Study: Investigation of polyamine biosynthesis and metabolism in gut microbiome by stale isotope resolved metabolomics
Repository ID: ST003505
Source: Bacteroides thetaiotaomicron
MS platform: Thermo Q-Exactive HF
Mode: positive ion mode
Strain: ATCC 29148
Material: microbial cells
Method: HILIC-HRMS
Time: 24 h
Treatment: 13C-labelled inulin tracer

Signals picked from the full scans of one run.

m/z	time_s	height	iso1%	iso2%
253.1180	248	2.8e6	15	-
60.0451	248	2.6e6	-	-
285.1342	248	2.5e6	-	-
317.1814	248	2.4e6	-	-
74.0606	248	2.3e6	-	-
414.2341	248	2.3e6	23	-
171.1127	248	2.1e6	-	-
302.1707	248	2.0e6	16	26
274.1757	248	1.7e6	-	-
276.1550	248	1.7e6	-	-
302.1496	248	1.7e6	17	-
116.0708	248	1.6e6	-	-
294.1445	248	1.5e6	-	-
117.1024	248	1.4e6	-	-
143.1178	248	1.3e6	-	-
236.1157	248	1.2e6	-	-
326.2068	248	1.2e6	-	-
428.2495	248	1.2e6	-	-
280.1289	248	1.1e6	-	-
331.1969	248	1.1e6	-	-
124.0394	248	1.0e6	-	-
239.1136	248	9.9e5	-	-
364.1862	248	9.7e5	-	-
281.1493	248	9.7e5	-	-
164.0818	248	9.7e5	-	-
320.1811	248	9.7e5	-	-
83.0609	248	9.5e5	-	-
402.2339	248	9.4e5	-	-
553.3334	248	9.3e5	-	-
269.1063	248	9.2e5	-	-
134.0269	248	9.1e5	-	-
157.0972	248	8.9e5	-	-
360.1938	248	8.5e5	-	-
412.2195	248	8.4e5	-	-
312.1914	248	8.4e5	-	-
201.1233	248	8.2e5	-	-
70.0663	248	8.1e5	-	-
245.0917	248	8.1e5	-	-
204.1229	248	7.2e5	-	-
306.1657	248	7.0e5	-	-
267.1449	248	7.0e5	-	-
84.0813	248	6.8e5	-	-
256.1482	248	6.8e5	-	-
129.1022	248	6.3e5	-	-
113.0711	248	6.0e5	-	-
216.1360	248	5.8e5	-	-
188.1279	248	5.8e5	-	-
281.1603	248	5.7e5	-	-
416.2497	248	5.6e5	-	-
231.1337	248	5.6e5	-	-
287.1169	248	5.4e5	-	-
107.0494	248	5.1e5	-	-
146.0599	248	5.0e5	-	-
488.2503	248	4.9e5	-	-
97.0764	248	4.8e5	-	-
431.2493	248	4.8e5	-	-
363.2233	248	4.7e5	-	-
127.0866	248	4.7e5	-	-
185.1284	248	4.6e5	-	-
446.2601	248	4.5e5	-	-
183.1127	248	4.3e5	-	-
125.0711	248	4.3e5	-	-
70.0651	248	4.3e5	-	-
258.1697	248	4.1e5	-	-
184.1081	248	4.1e5	-	-
354.2132	248	4.1e5	-	-
470.2605	248	4.0e5	-	-
170.0923	248	4.0e5	-	-
324.1551	248	3.8e5	-	-
199.0535	248	3.8e5	-	-
289.1867	248	3.8e5	-	-
140.0705	248	3.7e5	-	-
165.1022	248	3.7e5	-	-
124.0870	248	3.7e5	-	-
397.2442	248	3.7e5	-	-
334.1757	248	3.6e5	-	-
456.2814	248	3.6e5	-	-
195.1127	248	3.5e5	-	-
293.1603	248	3.5e5	-	-
197.1283	248	3.5e5	-	-
249.2193	248	3.5e5	-	-
318.1476	248	3.5e5	-	-
166.7078	248	3.3e5	-	-
213.1002	248	3.2e5	-	-
415.2537	248	3.2e5	-	-
472.2762	248	3.1e5	-	-
288.1338	248	2.7e5	-	-
334.1966	248	2.3e5	-	-
103.0545	248	2.1e6	-	-
207.0796	248	2.1e6	-	-
199.1076	248	1.8e6	-	-
440.2497	248	1.6e6	-	-
150.0773	248	1.5e6	-	-
242.1133	248	1.3e6	-	-
218.0844	248	1.3e6	-	-
170.0810	248	1.3e6	-	-
243.1337	248	1.3e6	-	-
154.0973	248	1.2e6	-	-
245.1493	248	1.1e6	-	-
89.0714	248	1.1e6	-	-
213.1232	248	1.0e6	-	-
126.0550	248	9.3e5	-	-
167.0831	248	9.2e5	-	-
373.2078	248	9.1e5	-	-
407.2283	248	8.7e5	-	-
72.0815	248	8.7e5	-	-
150.1124	248	8.6e5	-	-
427.1971	248	8.6e5	-	-
139.0501	248	8.5e5	-	-
140.0817	248	8.3e5	-	-
408.2124	248	7.9e5	-	-
376.1864	248	7.7e5	-	-
146.0810	248	6.7e5	-	-
181.0970	248	6.6e5	-	-
97.0400	248	6.4e5	-	-
169.0971	248	6.2e5	-	-
258.1447	248	6.1e5	-	-
377.2391	248	5.9e5	-	-
77.0395	248	5.5e5	-	-
230.0843	248	5.5e5	-	-
160.0966	248	5.3e5	-	-
111.0555	248	5.3e5	-	-
288.1551	248	5.2e5	-	-
147.0763	248	5.2e5	-	-
441.2125	248	5.1e5	-	-
174.1124	248	4.8e5	-	-
383.2281	248	4.8e5	-	-
226.0821	248	4.7e5	-	-
143.0814	248	4.5e5	-	-
324.1451	248	4.0e5	-	-
315.2022	248	3.9e5	-	-
450.2334	248	3.9e5	-	-
259.1075	248	3.9e5	-	-
300.1551	248	3.8e5	-	-
191.0483	248	3.8e5	-	-
498.2745	248	3.7e5	-	-
110.0718	248	3.4e5	-	-
91.0549	248	3.4e5	-	-
504.2448	248	3.3e5	-	-
540.2779	248	3.3e5	-	-
296.1347	248	3.2e5	-	-
474.2914	248	3.1e5	-	-
252.1469	248	3.1e5	-	-
486.2917	248	2.6e5	-	-
436.2180	248	2.6e5	-	-
298.0965	249	3.0e6	-	-
377.1808	249	1.9e6	27	-
214.1184	249	1.6e6	-	-
226.1184	249	1.6e6	-	-
394.1969	249	1.3e6	-	-
282.1194	249	1.1e6	-	-
206.1750	249	1.1e6	-	-
155.0813	249	1.0e6	-	-
316.1289	249	6.3e5	-	-
211.1075	249	6.2e5	-	-
582.2869	249	5.9e5	-	-
225.1232	249	5.6e5	-	-
417.2339	249	5.5e5	-	-
209.0919	249	5.5e5	-	-
264.1703	249	5.0e5	-	-
460.2762	249	5.0e5	-	-
350.1708	249	4.7e5	-	-
186.0761	249	4.7e5	-	-
114.0552	249	4.3e5	-	-
197.0919	249	4.3e5	-	-
456.2446	249	3.3e5	-	-
401.2386	249	3.1e5	-	-
525.3034	249	2.9e5	-	-
326.1818	249	2.5e6	12	-
228.1341	249	2.4e6	12	-
451.2181	249	2.3e6	24	-
539.3180	249	2.1e6	-	-
400.2185	249	1.8e6	-	-
242.1497	249	1.4e6	-	-
195.0764	249	1.3e6	-	-
527.2820	249	1.2e6	20	-
530.2972	249	1.2e6	32	-
315.1657	249	1.1e6	-	-
508.2522	249	1.1e6	-	-
422.2126	249	8.5e5	-	-
286.1390	249	8.3e5	-	-
395.2025	249	8.3e5	-	-
393.2119	249	8.0e5	-	-
365.1914	249	7.9e5	-	-
344.2010	249	7.1e5	-	-
576.3493	249	6.7e5	-	-
304.8739	249	6.4e5	-	-
511.2867	249	6.0e5	-	-
380.1923	249	5.1e5	-	-
465.2335	249	4.8e5	-	-
386.2030	249	4.7e5	-	-
499.2507	249	4.7e5	-	-
614.3501	249	4.6e5	-	-
261.1231	249	4.5e5	-	-
308.1713	249	4.4e5	-	-
575.2808	249	4.3e5	-	-
403.2182	249	4.2e5	-	-
417.1177	249	4.2e5	-	-
128.0707	249	4.0e5	-	-
379.1968	249	4.0e5	-	-
